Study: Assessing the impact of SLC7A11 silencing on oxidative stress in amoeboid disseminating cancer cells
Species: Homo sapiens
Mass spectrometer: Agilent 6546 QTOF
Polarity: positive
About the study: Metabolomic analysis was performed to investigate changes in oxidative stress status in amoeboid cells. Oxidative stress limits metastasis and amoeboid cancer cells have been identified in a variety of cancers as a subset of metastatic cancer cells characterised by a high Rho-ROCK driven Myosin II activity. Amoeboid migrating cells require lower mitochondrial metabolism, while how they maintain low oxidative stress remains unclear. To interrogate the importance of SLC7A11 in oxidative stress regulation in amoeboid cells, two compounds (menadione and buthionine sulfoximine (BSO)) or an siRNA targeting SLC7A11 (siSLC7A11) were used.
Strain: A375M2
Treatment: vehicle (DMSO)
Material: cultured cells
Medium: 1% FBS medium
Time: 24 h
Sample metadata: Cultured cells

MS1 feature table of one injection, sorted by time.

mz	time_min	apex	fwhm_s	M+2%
372.147	13.28	1.7e4	8	-
387.147	13.28	8.0e3	4	-
398.126	13.28	7.8e3	6	-
313.084	13.31	1.3e4	6	-
524.240	13.33	1.3e4	5	-
354.137	13.34	6.3e3	4	-
408.114	13.36	1.0e4	6	-
338.152	13.38	2.9e4	6	-
118.919	13.38	2.7e4	161	-
221.186	13.38	7.5e3	8	-
476.139	13.38	5.4e3	5	-
289.117	13.41	1.6e4	6	-
290.114	13.43	1.0e4	6	-
269.131	13.46	3.2e4	8	-
409.131	13.46	6.3e3	5	-
198.950	13.46	5.4e3	108	-
190.083	13.48	1.8e4	6	-
633.328	13.48	1.6e4	5	-
306.176	13.48	1.5e4	6	-
344.131	13.48	8.9e3	5	-
315.173	13.48	7.6e3	11	-
158.958	13.51	1.6e4	203	-
176.969	13.51	9.4e3	172	-
524.239	13.54	1.3e4	5	-
389.088	13.54	8.1e3	8	-
471.299	13.56	2.6e4	5	-
387.147	13.56	8.1e3	5	-
357.083	13.58	3.0e4	6	-
160.040	13.58	9.6e3	5	-
176.068	13.58	6.9e3	5	-
523.118	13.59	3.4e4	6	-
155.079	13.59	1.2e4	6	-
235.071	13.59	1.2e4	6	-
443.183	13.59	1.1e4	5	-
257.053	13.59	8.2e3	5	-
126.053	13.59	7.6e3	10	-
273.080	13.61	8.3e3	6	-
375.165	13.61	5.7e3	4	-
274.088	13.61	5.6e3	8	-
320.156	13.63	1.2e4	6	-
461.265	13.66	6.1e3	20	-
475.318	13.66	5.9e3	68	-
773.265	13.68	1.6e4	5	-
364.168	13.68	6.7e3	4	-
460.096	13.68	5.8e3	4	-
414.100	13.68	5.5e3	5	-
333.246	13.71	3.2e4	6	-
198.938	13.73	7.5e3	187	-
197.125	13.74	8.4e3	5	-
258.878	13.76	5.5e3	86	-
254.111	13.76	5.4e3	5	-
427.273	13.81	9.3e3	4	-
266.169	13.83	2.2e4	6	-
116.940	13.83	1.2e4	122	-
471.177	13.93	2.7e4	6	-
1208.722	13.93	1.4e4	5	-
1208.440	13.93	9.5e3	7	-
1209.017	13.93	9.4e3	6	-
476.140	13.93	7.3e3	14	-
1410.018	13.93	6.2e3	7	-
1212.010	13.93	5.7e3	6	-
1212.153	13.93	5.5e3	4	-
1208.588	13.94	1.2e4	6	-
1208.870	13.94	7.8e3	6	-
1208.294	13.94	7.6e3	5	-
1208.999	13.94	6.8e3	5	-
1209.160	13.94	6.3e3	9	-
1211.579	13.94	6.2e3	5	-
1409.668	13.94	6.2e3	9	-
1413.849	13.94	5.6e3	5	-
1208.882	13.96	6.7e3	6	-
1409.858	13.96	6.5e3	8	-
397.148	13.98	6.2e3	5	-
1409.824	13.98	5.4e3	6	-
420.205	13.99	1.1e4	6	-
341.152	13.99	6.8e3	14	-
311.099	14.01	1.6e4	6	-
181.094	14.03	6.1e3	4	-
186.219	14.04	1.0e4	7	-
453.183	14.06	1.4e4	6	-
263.121	14.08	1.0e4	8	-
469.157	14.08	5.9e3	5	-
236.897	14.09	1.5e4	189	-
447.287	14.16	1.2e4	14	-
487.174	14.18	1.1e4	7	-
451.189	14.19	7.9e3	5	-
289.137	14.21	1.0e4	9	-
102.924	14.26	1.1e4	159	-
514.295	14.29	1.3e4	5	-
298.866	14.29	9.1e3	96	-
453.183	14.31	1.2e4	6	-
475.356	14.31	1.2e4	5	-
402.123	14.31	6.7e3	5	-
267.117	14.33	6.1e3	6	-
304.883	14.33	5.4e3	30	-
242.281	14.34	3.5e4	5	-
518.315	14.34	2.4e4	59	-
589.446	14.34	9.7e3	13	-
360.270	14.36	1.3e4	5	-
492.251	14.36	5.5e3	4	-
300.080	14.38	5.8e3	6	-
467.390	14.41	1.5e4	5	-
611.428	14.43	2.0e4	15	-
393.110	14.44	1.0e4	6	-
496.334	14.46	2.3e4	58	-
323.591	14.46	2.0e4	6	-
449.093	14.46	1.4e4	6	-
366.138	14.46	1.2e4	6	-
862.128	14.46	6.4e3	6	-
778.175	14.46	6.0e3	5	-
710.190	14.48	3.3e4	7	-
1273.451	14.48	3.3e4	4	27
336.174	14.48	1.5e4	6	-
840.146	14.48	1.4e4	6	-
643.265	14.48	1.4e4	6	-
481.166	14.48	1.3e4	6	-
645.211	14.48	1.1e4	4	-
694.213	14.48	1.0e4	6	-
716.206	14.48	1.0e4	6	-
315.602	14.48	8.3e3	6	-
846.159	14.48	8.2e3	6	-
336.115	14.48	7.9e3	6	-
824.174	14.48	6.5e3	5	-
324.607	14.48	6.4e3	5	-
522.166	14.48	5.7e3	4	-
685.286	14.48	5.3e3	4	-
453.183	14.51	1.5e4	5	-
469.157	14.51	1.0e4	5	-
281.096	14.51	8.8e3	7	-
353.188	14.51	6.0e3	9	-
197.126	14.53	1.5e4	8	-
337.193	14.53	7.2e3	9	-
356.273	14.53	5.5e3	4	-
299.106	14.54	8.5e3	7	-
334.292	14.54	5.6e3	4	-
155.079	14.56	8.5e3	5	-
183.110	14.56	7.1e3	6	-
226.250	14.58	1.3e4	6	-
539.147	14.59	3.2e4	6	12
501.191	14.59	9.1e3	6	-
213.143	14.63	7.4e3	4	-
572.408	14.64	1.3e4	6	-
491.125	14.64	8.3e3	5	-
373.215	14.64	5.6e3	10	-
519.318	14.66	7.9e3	55	-
469.157	14.68	1.1e4	6	-
212.116	14.68	1.0e4	6	-
453.182	14.68	9.9e3	6	-
147.079	14.71	2.9e4	5	-
119.084	14.71	1.3e4	5	-
191.104	14.73	1.1e4	6	-
477.160	14.74	1.1e4	10	-
172.168	14.74	7.2e3	4	-
365.189	14.78	6.5e3	6	-
345.083	14.79	2.4e4	11	-
469.178	14.79	1.9e4	7	-
557.215	14.81	6.0e3	6	-
271.271	14.83	1.1e4	6	-
539.389	14.83	6.5e3	34	-
282.890	14.83	5.5e3	56	-
271.162	14.84	9.5e3	6	-
453.206	14.86	3.3e4	5	-
296.252	14.86	9.5e3	6	-
313.354	14.88	1.1e4	9	-
555.198	14.88	8.8e3	7	-
338.338	14.89	2.9e4	8	-
377.346	14.89	1.9e4	7	-
240.230	14.89	6.4e3	6	-
301.281	14.89	5.4e3	7	-
567.272	14.91	1.2e4	6	-
340.278	14.93	3.3e4	5	-
435.205	14.93	1.4e4	5	-
318.296	14.94	2.3e4	5	-
877.530	14.94	7.7e3	7	-
230.245	14.94	6.5e3	5	-
218.151	14.94	5.9e3	6	-
1023.358	14.96	2.5e4	5	-
501.193	14.96	1.2e4	6	-
295.065	14.96	9.1e3	6	-
240.133	14.96	6.8e3	6	-
1053.565	14.96	5.4e3	4	-
1037.574	14.98	1.0e4	7	33
565.182	14.98	6.1e3	7	-
395.165	14.98	5.8e3	12	-
453.183	14.99	7.5e3	8	-
563.231	14.99	5.8e3	10	-
362.322	15.01	9.5e3	6	-
384.304	15.03	1.0e4	10	-
285.287	15.03	7.1e3	7	-
391.123	15.03	5.7e3	6	-
186.219	15.04	7.5e3	6	-
323.142	15.06	6.6e3	16	-
249.218	15.08	3.0e4	13	-
326.313	15.08	6.8e3	6	-
548.334	15.08	6.0e3	12	-
399.194	15.09	3.5e4	19	-
331.246	15.09	3.2e4	5	-
382.338	15.09	6.5e3	5	-
505.329	15.11	1.9e4	16	-
365.273	15.11	1.7e4	6	-
